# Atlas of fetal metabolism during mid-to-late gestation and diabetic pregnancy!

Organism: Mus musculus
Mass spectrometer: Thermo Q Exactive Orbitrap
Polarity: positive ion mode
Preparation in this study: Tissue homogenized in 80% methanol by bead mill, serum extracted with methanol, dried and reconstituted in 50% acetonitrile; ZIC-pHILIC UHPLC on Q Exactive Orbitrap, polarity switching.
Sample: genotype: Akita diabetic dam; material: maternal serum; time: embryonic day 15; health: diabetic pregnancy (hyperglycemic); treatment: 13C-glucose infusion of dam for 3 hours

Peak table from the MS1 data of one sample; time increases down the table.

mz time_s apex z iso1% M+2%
188.0913 831 4.9e3 - - -
337.8977 834 1.5e5 - - -
354.9242 834 9.8e4 - - -
76.0398 834 4.9e4 - - -
342.8532 834 4.6e4 - - -
359.8796 834 4.1e4 - - -
364.8350 834 3.3e4 - - -
466.9763 834 1.7e4 - - -
488.9582 834 1.1e4 - - -
386.8167 834 1.1e4 - - -
332.0528 834 8.3e3 - - -
147.1067 838 1.6e4 - - -
212.0729 838 1.1e4 - - -
148.0600 838 9.3e3 - - -
198.1484 838 6.4e3 - - -
89.0713 838 6.4e3 - - -
120.1018 838 6.3e3 - - -
115.0947 838 6.0e3 - - -
150.0263 838 5.5e3 - - -
91.0539 838 5.4e3 - - -
212.0860 841 3.1e4 - - -
363.0450 841 1.9e4 - - -
147.1075 841 1.7e4 - - -
146.9800 841 1.6e4 - - -
285.0682 841 7.6e3 - - -
481.0147 841 7.2e3 - - -
238.1792 841 7.0e3 - - -
220.1769 841 5.1e3 - - -
236.1119 841 4.8e3 - - -
212.1152 845 1.2e4 - - -
200.1831 845 7.4e3 - - -
113.0710 845 6.5e3 - - -
385.0271 845 6.0e3 - - -
124.0391 845 5.6e3 - - -
138.0546 845 5.2e3 - - -
186.1064 848 7.5e3 - - -
207.0912 848 7.3e3 - - -
198.9427 852 1.2e4 - - -
172.1691 852 6.5e3 - - -
212.0840 855 3.3e4 - - -
